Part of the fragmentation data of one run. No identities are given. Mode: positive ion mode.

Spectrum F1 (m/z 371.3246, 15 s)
ProductMz:
98.079; 118.113; 120.120; 125.100; 129.133; 133.015; 140.099; 167.157; 168.157; 187.120; 191.120; 194.065; 194.169; 195.157; 196.160; 219.119; 220.109; 220.154; 233.138; 237.187; 254.218; 255.220
Relative:
10; 48; 5; 7; 10; 7; 13; 9; 5; 6; 7; 6; 23; 100; 21; 6; 5; 10; 6; 6; 74; 8

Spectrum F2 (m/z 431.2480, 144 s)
ProductMz:
86.098; 116.075; 142.122; 144.049; 144.080; 146.058; 148.059; 148.083; 183.111; 187.104; 188.069; 200.093; 205.097; 215.140; 217.079; 217.117; 226.152; 237.058; 257.125; 294.131; 311.124; 332.142
Relative:
25; 15; 15; 14; 18; 35; 24; 16; 15; 23; 100; 16; 19; 29; 16; 53; 14; 14; 14; 16; 14; 23

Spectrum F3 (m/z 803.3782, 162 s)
ProductMz:
84.081; 91.036; 111.073; 129.099; 235.084; 244.128; 245.115; 330.198; 332.202; 344.140; 358.176; 371.229; 441.184; 444.244; 472.239; 473.244; 559.224; 575.279; 709.226; 800.361; 801.385; 803.377
Relative:
13; 10; 9; 13; 9; 67; 13; 12; 9; 9; 10; 11; 9; 27; 52; 16; 13; 16; 10; 13; 12; 100

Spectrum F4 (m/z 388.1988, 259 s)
ProductMz:
163.083; 171.150; 176.081; 229.040; 276.131; 296.047; 303.118; 307.191; 313.129; 320.154; 322.143; 332.138; 346.683; 351.153; 353.215; 360.156; 361.667; 368.673; 369.171; 369.680; 370.172; 375.733
Relative:
29; 100; 29; 31; 32; 29; 37; 29; 29; 33; 43; 38; 69; 30; 30; 51; 47; 85; 37; 87; 42; 30

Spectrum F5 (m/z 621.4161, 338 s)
ProductMz:
94.125; 103.056; 120.081; 131.001; 164.028; 167.020; 179.042; 184.991; 202.103; 212.101; 230.133; 315.204; 323.928; 349.038; 399.029; 404.872; 415.060; 447.020; 455.992; 470.988; 557.155; 621.417
Relative:
11; 14; 10; 13; 12; 15; 12; 14; 12; 10; 12; 12; 14; 12; 10; 10; 11; 10; 16; 12; 12; 100

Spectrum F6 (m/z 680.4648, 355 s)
ProductMz:
86.095; 116.032; 190.998; 204.118; 220.230; 227.976; 283.992; 329.033; 349.930; 386.158; 396.022; 402.209; 435.487; 437.211; 470.221; 480.027; 481.479; 488.593; 496.158; 551.115; 590.033; 680.465
Relative:
51; 43; 40; 30; 44; 47; 33; 35; 41; 48; 33; 31; 35; 31; 31; 45; 35; 45; 40; 45; 37; 100

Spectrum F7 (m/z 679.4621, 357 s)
ProductMz:
115.036; 233.168; 286.089; 302.332; 320.755; 343.958; 383.031; 415.838; 420.269; 427.817; 439.266; 453.907; 469.226; 495.963; 515.052; 524.985; 567.025; 582.942; 584.176; 591.014; 640.984; 679.462
Relative:
15; 13; 12; 15; 15; 15; 15; 14; 13; 12; 13; 11; 14; 12; 11; 14; 12; 12; 14; 14; 13; 100

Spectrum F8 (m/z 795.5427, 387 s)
ProductMz:
149.017; 151.000; 176.044; 176.137; 233.177; 244.971; 302.295; 326.241; 439.188; 449.243; 462.396; 536.983; 577.832; 579.932; 593.366; 599.439; 634.985; 702.994; 724.948; 741.040; 741.435; 795.542
Relative:
11; 9; 10; 9; 8; 8; 8; 9; 9; 9; 9; 9; 9; 9; 8; 9; 9; 9; 10; 8; 9; 100

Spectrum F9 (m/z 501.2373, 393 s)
ProductMz:
156.082; 223.054; 259.198; 261.074; 270.236; 286.187; 301.200; 314.193; 317.140; 317.206; 323.162; 335.153; 335.190; 336.155; 353.163; 354.161; 355.162; 376.180; 398.919; 399.221; 409.189; 410.193
Relative:
9; 10; 10; 8; 8; 10; 11; 10; 34; 8; 11; 100; 10; 18; 83; 13; 22; 8; 9; 9; 63; 33

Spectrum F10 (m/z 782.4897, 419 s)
ProductMz:
82.076; 86.095; 132.101; 133.109; 171.058; 171.134; 172.141; 185.011; 227.016; 229.034; 240.122; 275.121; 331.158; 359.112; 391.157; 409.175; 415.260; 538.232; 544.285; 689.343; 690.344; 691.353
Relative:
11; 11; 24; 10; 10; 15; 10; 10; 11; 9; 11; 9; 9; 10; 15; 12; 10; 19; 10; 100; 22; 13

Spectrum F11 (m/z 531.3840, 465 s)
ProductMz:
126.026; 136.009; 153.123; 157.096; 164.928; 186.039; 190.098; 199.169; 215.981; 227.118; 230.115; 242.270; 245.951; 272.180; 280.158; 389.144; 396.912; 414.259; 417.753; 469.983; 488.232; 531.385
Relative:
14; 14; 12; 17; 18; 17; 13; 14; 13; 12; 15; 15; 13; 16; 14; 15; 12; 18; 17; 15; 12; 100

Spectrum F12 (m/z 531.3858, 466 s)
ProductMz:
127.084; 143.013; 147.078; 149.122; 155.104; 237.752; 265.926; 282.843; 310.268; 310.871; 341.921; 345.282; 366.194; 368.423; 368.767; 413.316; 439.199; 472.262; 484.339; 511.224; 516.447; 531.382
Relative:
11; 10; 9; 7; 8; 6; 6; 8; 9; 7; 8; 11; 7; 7; 6; 7; 7; 7; 8; 6; 7; 100

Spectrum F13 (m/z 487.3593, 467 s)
ProductMz:
111.081; 146.940; 175.030; 190.971; 199.108; 210.106; 214.113; 223.992; 277.208; 280.109; 284.182; 297.797; 313.181; 315.087; 319.166; 355.230; 371.168; 373.120; 379.169; 421.182; 477.165; 487.358
Relative:
10; 9; 10; 8; 8; 9; 7; 9; 15; 7; 8; 10; 7; 10; 8; 10; 7; 10; 12; 8; 7; 100

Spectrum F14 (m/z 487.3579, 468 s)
ProductMz:
82.947; 125.937; 129.086; 149.008; 155.067; 175.033; 211.127; 213.099; 227.175; 282.135; 298.810; 320.161; 331.953; 334.017; 339.940; 343.210; 375.290; 398.276; 411.048; 431.266; 484.467; 487.358
Relative:
7; 9; 6; 6; 9; 10; 6; 6; 6; 6; 6; 7; 9; 7; 6; 8; 8; 6; 7; 7; 7; 100

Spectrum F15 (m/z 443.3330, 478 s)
ProductMz:
80.946; 89.108; 162.046; 166.061; 181.898; 194.127; 204.974; 213.041; 271.984; 292.130; 319.227; 343.342; 357.137; 367.078; 369.027; 373.263; 383.779; 399.229; 400.103; 403.830; 441.315; 443.335
Relative:
10; 12; 11; 11; 8; 7; 7; 9; 9; 8; 9; 8; 6; 6; 7; 6; 11; 6; 6; 7; 7; 100

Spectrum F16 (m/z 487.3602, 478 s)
ProductMz:
132.106; 132.984; 137.868; 149.035; 163.151; 165.133; 182.160; 230.142; 250.172; 261.269; 299.147; 302.865; 332.174; 338.051; 358.193; 371.188; 373.006; 377.187; 402.281; 421.288; 485.807; 487.360
Relative:
7; 8; 10; 11; 7; 12; 8; 10; 7; 11; 9; 7; 8; 8; 6; 7; 11; 10; 6; 7; 8; 100

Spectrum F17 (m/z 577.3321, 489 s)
ProductMz:
104.992; 128.998; 131.000; 149.018; 215.095; 233.111; 261.141; 277.205; 320.659; 347.117; 355.059; 379.169; 380.172; 381.178; 405.413; 407.199; 407.245; 408.203; 459.357; 461.293; 575.398; 577.333
Relative:
12; 10; 9; 8; 9; 10; 20; 9; 9; 10; 9; 100; 27; 13; 9; 29; 14; 26; 9; 9; 9; 19

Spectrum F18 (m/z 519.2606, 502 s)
ProductMz:
133.106; 160.973; 175.044; 189.124; 200.133; 238.100; 242.138; 258.245; 262.180; 265.124; 378.323; 391.341; 395.081; 397.087; 399.285; 407.269; 460.262; 468.753; 496.226; 516.399; 517.231; 519.263
Relative:
8; 10; 13; 8; 9; 11; 8; 10; 9; 8; 9; 9; 8; 12; 11; 11; 8; 10; 9; 10; 8; 100

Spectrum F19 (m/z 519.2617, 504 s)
ProductMz:
121.031; 135.000; 140.073; 181.134; 192.044; 251.051; 273.133; 295.206; 307.108; 309.205; 338.911; 339.270; 363.183; 364.170; 390.860; 408.264; 420.237; 461.311; 516.796; 517.171; 517.364; 519.261
Relative:
7; 5; 8; 9; 6; 15; 6; 5; 7; 7; 5; 6; 6; 6; 6; 6; 7; 5; 8; 6; 6; 100

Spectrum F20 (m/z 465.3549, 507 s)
ProductMz:
102.094; 123.124; 135.000; 186.973; 217.029; 217.108; 239.156; 243.293; 296.341; 310.349; 311.299; 312.289; 328.325; 330.860; 347.199; 353.245; 368.353; 390.306; 407.999; 427.234; 453.124; 465.355
Relative:
10; 8; 17; 11; 9; 9; 11; 11; 11; 8; 18; 9; 11; 10; 8; 9; 24; 7; 8; 8; 7; 100

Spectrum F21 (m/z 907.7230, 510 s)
ProductMz:
135.007; 243.283; 244.193; 274.143; 299.199; 354.269; 458.212; 465.355; 466.360; 466.415; 467.357; 469.352; 504.948; 571.338; 572.269; 577.535; 578.522; 579.004; 579.851; 628.281; 706.948; 796.857
Relative:
5; 7; 8; 6; 5; 6; 5; 100; 36; 6; 12; 5; 6; 5; 5; 5; 5; 5; 5; 5; 5; 5

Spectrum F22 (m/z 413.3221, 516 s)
ProductMz:
119.084; 177.154; 184.889; 210.972; 254.790; 261.090; 313.361; 323.814; 327.083; 333.081; 344.249; 372.334; 393.364; 411.285; 413.324
Relative:
8; 10; 11; 8; 7; 7; 5; 6; 17; 7; 8; 6; 5; 11; 100

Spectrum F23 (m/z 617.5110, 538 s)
ProductMz:
75.032; 82.945; 118.086; 222.178; 223.175; 243.848; 262.234; 277.142; 280.761; 282.179; 289.188; 301.205; 332.105; 358.246; 365.189; 481.274; 549.357; 574.363; 599.404; 615.378; 615.580; 617.510
Relative:
12; 13; 13; 12; 13; 11; 12; 12; 13; 13; 11; 12; 13; 15; 17; 14; 11; 13; 11; 11; 33; 100

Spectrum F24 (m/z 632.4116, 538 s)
ProductMz:
123.038; 176.068; 208.091; 264.137; 290.135; 301.213; 302.212; 302.706; 335.188; 348.144; 381.935; 447.311; 460.267; 505.246; 520.290; 572.394; 576.375; 586.408; 629.406; 630.396; 630.479; 632.411
Relative:
13; 11; 11; 12; 16; 21; 21; 11; 10; 14; 13; 11; 15; 10; 21; 31; 12; 11; 11; 40; 11; 100

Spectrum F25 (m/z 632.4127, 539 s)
ProductMz:
212.085; 242.287; 251.092; 267.902; 268.807; 276.915; 308.158; 346.124; 348.145; 408.157; 439.247; 460.263; 518.307; 539.188; 572.391; 572.474; 574.415; 575.346; 610.372; 629.415; 630.390; 632.416
Relative:
10; 13; 11; 11; 10; 10; 10; 12; 13; 10; 10; 16; 13; 10; 30; 20; 16; 11; 11; 11; 15; 100

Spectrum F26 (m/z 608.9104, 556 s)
ProductMz:
117.096; 131.105; 176.068; 184.892; 197.112; 200.114; 203.129; 229.134; 258.162; 268.136; 284.811; 325.147; 354.805; 368.791; 419.911; 457.286; 469.257; 572.850; 577.518; 603.618; 605.408; 607.380
Relative:
73; 67; 69; 64; 65; 79; 100; 75; 71; 82; 81; 65; 64; 68; 89; 65; 66; 72; 66; 64; 68; 84

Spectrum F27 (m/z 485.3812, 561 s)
ProductMz:
73.007; 80.949; 101.056; 109.100; 134.998; 165.056; 198.086; 199.136; 215.013; 236.137; 256.262; 264.144; 268.188; 300.235; 373.198; 401.277; 403.179; 413.851; 431.717; 467.411; 482.322; 485.380
Relative:
10; 16; 13; 14; 10; 12; 22; 9; 11; 20; 10; 10; 10; 15; 11; 9; 9; 9; 16; 10; 9; 100

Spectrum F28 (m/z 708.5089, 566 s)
ProductMz:
117.097; 133.081; 149.023; 166.094; 176.131; 349.261; 381.224; 473.801; 495.265; 496.272; 497.820; 498.264; 509.289; 551.327; 551.385; 552.333; 607.394; 608.396; 610.395; 663.455; 664.452; 705.439
Relative:
13; 11; 12; 10; 10; 10; 12; 11; 33; 20; 13; 11; 11; 51; 20; 30; 100; 29; 13; 78; 35; 18

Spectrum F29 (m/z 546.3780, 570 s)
ProductMz:
85.027; 137.058; 151.071; 157.081; 163.078; 167.072; 177.064; 182.966; 183.064; 184.067; 184.146; 220.035; 220.097; 265.062; 286.170; 432.242; 434.245; 435.254; 437.213; 489.320; 543.416; 546.375
Relative:
13; 18; 15; 15; 13; 13; 13; 15; 31; 14; 15; 16; 28; 16; 15; 19; 46; 15; 19; 24; 13; 100

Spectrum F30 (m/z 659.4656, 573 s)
ProductMz:
145.050; 158.958; 165.079; 184.888; 200.113; 217.131; 228.129; 284.812; 298.810; 309.159; 383.202; 400.306; 439.201; 495.265; 496.286; 551.322; 592.372; 603.553; 607.386; 618.358; 656.425; 659.474
Relative:
10; 12; 13; 12; 11; 11; 11; 18; 11; 10; 11; 11; 18; 100; 15; 51; 11; 11; 38; 11; 11; 63

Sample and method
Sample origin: Pseudomonas aeruginosa
Instrument: maXis
Preparation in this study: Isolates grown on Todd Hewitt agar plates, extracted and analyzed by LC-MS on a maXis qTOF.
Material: clinical isolate from cystic fibrosis patient
Medium: Todd Hewitt agar
Study: CF Strains Todd Hewitt Agar
Keywords: Cystic fibrosis, bacterial isolates
MassIVE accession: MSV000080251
